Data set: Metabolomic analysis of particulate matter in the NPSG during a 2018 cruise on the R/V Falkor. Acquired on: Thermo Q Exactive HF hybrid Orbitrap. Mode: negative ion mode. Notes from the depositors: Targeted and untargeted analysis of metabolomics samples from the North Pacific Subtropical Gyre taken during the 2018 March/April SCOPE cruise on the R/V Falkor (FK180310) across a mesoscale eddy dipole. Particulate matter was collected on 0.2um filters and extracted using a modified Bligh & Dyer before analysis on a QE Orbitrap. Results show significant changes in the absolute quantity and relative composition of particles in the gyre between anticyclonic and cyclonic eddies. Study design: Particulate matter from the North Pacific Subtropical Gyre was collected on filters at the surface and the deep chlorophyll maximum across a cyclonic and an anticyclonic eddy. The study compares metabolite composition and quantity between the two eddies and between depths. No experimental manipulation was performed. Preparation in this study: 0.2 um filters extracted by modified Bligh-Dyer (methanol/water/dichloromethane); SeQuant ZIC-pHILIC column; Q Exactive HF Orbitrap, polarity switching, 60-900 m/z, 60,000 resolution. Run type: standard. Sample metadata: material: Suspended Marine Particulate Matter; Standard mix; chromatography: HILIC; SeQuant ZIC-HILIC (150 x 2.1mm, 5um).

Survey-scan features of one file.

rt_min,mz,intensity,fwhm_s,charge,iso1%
3.31,61.001,1.2e6,52,-,-
3.31,103.039,1.1e6,46,-,-
3.35,60.983,1.1e6,14,-,-
3.49,115.026,1.2e6,14,-,-
3.51,111.019,2.5e6,16,-,-
3.57,60.983,1.1e6,14,-,-
3.63,106.040,8.4e6,6,-,-
3.63,83.024,3.5e6,4,-,-
3.63,91.029,1.3e6,5,-,-
3.72,60.983,1.1e6,45,-,-
3.75,135.030,2.1e6,17,-,-
3.75,122.024,1.8e6,22,1,10
3.80,114.935,1.7e6,12,-,-
3.84,106.040,8.0e6,8,1,6
3.84,107.035,2.3e6,7,-,-
3.84,109.040,1.9e6,7,-,-
3.86,134.046,9.4e6,23,-,-
3.98,153.019,9.3e6,18,-,-
4.01,114.935,1.7e6,5,-,-
4.02,109.028,1.3e6,19,1,8
4.14,106.040,6.4e6,10,-,-
4.23,114.935,1.5e6,5,-,-
4.31,114.935,1.3e6,17,-,-
4.34,132.056,1.4e6,7,-,-
4.39,108.995,1.0e7,19,1,3
4.51,83.024,2.6e6,9,-,-
4.51,109.040,1.3e6,5,-,-
4.57,62.996,6.6e6,539,-,-
4.59,73.028,4.7e6,28,1,4
4.62,60.983,1.1e6,8,-,-
4.66,61.001,1.1e6,58,-,-
4.71,106.040,7.1e6,6,-,-
4.71,107.035,1.8e6,6,-,-
4.71,109.040,1.6e6,6,-,-
4.73,83.024,2.6e6,6,-,-
4.73,145.051,1.0e6,4,-,-
4.76,243.062,1.2e6,18,-,-
4.77,179.087,1.0e6,20,-,-
4.79,71.013,2.3e6,22,-,-
4.80,111.019,3.6e6,21,1,5
4.83,166.017,1.4e7,20,1,5
4.83,410.088,1.4e6,14,1,16
4.94,60.983,1.0e6,14,-,-
4.97,61.987,2.9e6,221,-,-
4.98,102.027,1.1e6,48,-,-
5.04,114.935,1.1e6,71,-,-
5.06,61.987,7.1e6,5,-,-
5.07,370.975,1.3e6,15,-,-
5.12,126.904,3.3e7,26,-,-
5.12,318.738,1.7e6,20,-,-
5.13,443.644,1.1e6,15,-,-
5.15,316.739,3.8e6,20,-,-
5.16,60.992,5.8e8,543,1,2
5.19,102.027,1.8e6,13,-,-
5.24,106.040,1.1e7,5,1,5
5.24,83.024,3.4e6,6,-,-
5.24,107.035,2.3e6,5,-,-
5.24,109.040,2.2e6,4,-,-
5.24,91.029,1.6e6,5,-,-
5.24,65.013,1.2e6,5,-,-
5.24,82.040,1.1e6,4,-,-
5.24,132.056,1.0e6,14,-,-
5.31,103.039,3.5e6,27,1,5
5.31,135.030,2.1e6,21,-,-
5.48,61.987,3.0e6,4,-,-
5.54,60.983,1.1e6,18,-,-
5.59,83.024,2.6e6,4,-,-
5.59,91.029,1.2e6,7,-,-
5.66,106.040,7.6e6,5,1,6
5.66,107.035,2.4e6,5,-,-
5.66,61.987,2.1e6,65,-,-
5.66,132.056,1.6e6,5,-,-
5.74,94.980,4.8e6,57,-,-
5.90,106.040,6.5e6,6,-,-
5.90,107.035,1.8e6,6,-,-
5.90,109.040,1.4e6,13,-,-
5.92,83.024,2.2e6,6,-,-
6.04,60.983,1.1e6,5,-,-
6.04,83.013,1.0e6,61,-,-
6.10,101.023,2.2e8,63,1,4
6.14,109.040,1.4e6,6,-,-
6.39,106.040,7.9e6,5,-,-
6.39,83.024,2.2e6,4,-,-
6.39,107.035,1.9e6,5,-,-
6.39,109.040,1.7e6,5,-,-
6.39,132.056,1.5e6,5,-,-
6.39,91.029,1.1e6,5,-,-
6.39,145.051,1.0e6,5,-,-
6.47,328.046,4.5e6,29,1,11
6.56,60.983,1.1e6,13,-,-
6.61,122.024,1.2e6,21,-,-
6.64,83.024,2.8e6,4,-,-
6.64,109.040,2.1e6,4,-,-
6.69,267.074,4.3e6,19,1,12
6.70,106.040,1.2e7,4,1,5
6.70,107.035,3.5e6,5,-,-
6.70,109.040,2.0e6,5,-,-
6.70,132.056,2.0e6,5,-,-
6.70,91.029,1.6e6,5,-,-
6.70,145.051,1.3e6,4,-,-
6.70,120.056,1.0e6,5,-,-
6.82,61.001,1.1e6,104,-,-
6.94,172.007,7.3e6,16,1,7
6.94,137.023,2.0e6,18,-,-
6.96,85.028,1.5e6,25,-,-
6.96,145.051,1.2e6,5,-,-
6.96,93.033,1.1e6,26,-,-
6.97,103.039,3.0e7,22,-,-
7.00,128.034,2.5e6,14,1,5
7.02,60.008,2.3e6,81,1,6
7.03,104.042,1.4e6,20,-,-
7.05,60.983,1.0e6,11,-,-
7.08,124.990,1.3e7,22,1,2
7.08,106.040,8.5e6,4,-,-
7.08,107.035,2.4e6,4,-,-
7.08,83.024,2.1e6,4,-,-
7.08,109.040,1.7e6,4,-,-
7.08,132.056,1.5e6,5,-,-
7.08,91.029,1.3e6,4,-,-
7.14,292.104,1.3e6,40,1,17
7.19,242.078,3.1e6,15,1,11
7.20,60.983,1.0e6,16,-,-
7.23,145.051,1.4e6,4,-,-
7.34,150.041,1.5e6,14,-,-
7.35,132.983,1.0e6,6,-,-
7.40,60.983,1.0e6,12,-,-
7.43,61.001,1.0e6,19,-,-
7.47,106.040,8.9e6,11,1,5
7.47,107.035,3.0e6,4,-,-
7.47,83.024,2.5e6,4,-,-
7.47,109.040,2.2e6,4,-,-
7.47,132.056,1.9e6,11,-,-
7.47,145.051,1.4e6,4,-,-
7.47,91.029,1.3e6,11,-,-
7.52,60.983,1.1e6,15,-,-
7.59,132.983,1.0e6,19,-,-
7.67,137.035,1.4e6,25,1,10
7.80,94.979,2.1e6,79,-,-
7.86,106.040,6.0e6,9,1,6
7.86,107.035,2.2e6,8,-,-
7.86,83.024,1.7e6,9,-,-
7.86,132.056,1.5e6,8,-,-
7.86,145.051,1.0e6,8,-,-
7.86,91.029,9.9e5,8,-,-
7.98,60.983,1.1e6,14,-,-
8.01,106.040,6.9e6,5,-,-
8.01,83.024,2.0e6,5,-,-
8.01,109.040,1.7e6,5,-,-
8.01,132.056,1.3e6,5,-,-
8.01,91.029,1.0e6,5,-,-
8.10,138.022,1.5e6,7,-,-
8.12,282.085,4.2e6,14,-,-
8.12,305.680,1.1e6,30,-,-
8.13,301.683,1.4e6,33,-,-
8.15,90.970,1.3e6,79,-,-
8.18,80.916,3.6e7,31,-,-
8.18,78.918,3.0e7,30,-,-
8.18,142.916,4.6e6,34,-,-
8.18,140.918,4.1e6,33,-,-
8.19,138.022,1.9e6,14,-,-
8.19,182.824,1.9e6,22,-,-
8.19,303.681,1.8e6,32,-,-
8.21,61.001,1.1e6,68,-,-
8.27,304.681,2.5e6,39,-,-
8.27,306.678,1.8e6,38,-,-
8.34,90.970,1.4e6,20,-,-
8.42,106.040,7.6e6,8,1,5
8.42,107.035,1.9e6,9,-,-
8.42,83.024,1.8e6,5,-,-
8.42,109.040,1.7e6,6,-,-
8.42,145.051,1.1e6,5,-,-
8.43,302.683,1.8e6,38,-,-
8.52,132.983,1.6e6,75,-,-
8.52,60.983,1.0e6,8,-,-
8.55,155.001,1.3e6,41,-,-
8.57,141.066,6.2e6,13,1,8
8.58,90.970,1.5e6,14,-,-
8.59,74.993,6.8e6,123,-,-
8.61,233.103,1.4e6,18,-,-
8.70,60.983,1.0e6,10,-,-
8.85,244.083,1.7e6,17,1,14
8.85,90.970,1.1e6,20,-,-
8.94,98.966,1.2e6,12,-,-
8.96,289.070,1.3e6,15,-,-
8.96,253.093,1.1e6,15,1,12
8.97,132.867,1.1e6,26,-,-
8.99,129.892,1.3e6,6,-,-
9.00,131.889,1.4e6,6,-,-
9.13,106.040,6.2e6,5,1,5
9.23,133.886,1.4e6,13,-,-
9.26,61.987,2.0e6,6,-,-
9.37,61.987,2.4e6,9,-,-
9.37,92.927,1.2e6,27,-,-
9.38,128.891,4.2e7,29,1,13
9.38,112.922,3.6e6,33,1,10
9.38,219.087,1.1e6,12,1,12
9.41,110.925,4.6e6,33,-,-
9.43,132.885,1.9e7,29,1,9
9.46,61.987,2.6e6,4,-,-
9.51,96.969,6.8e6,43,-,-
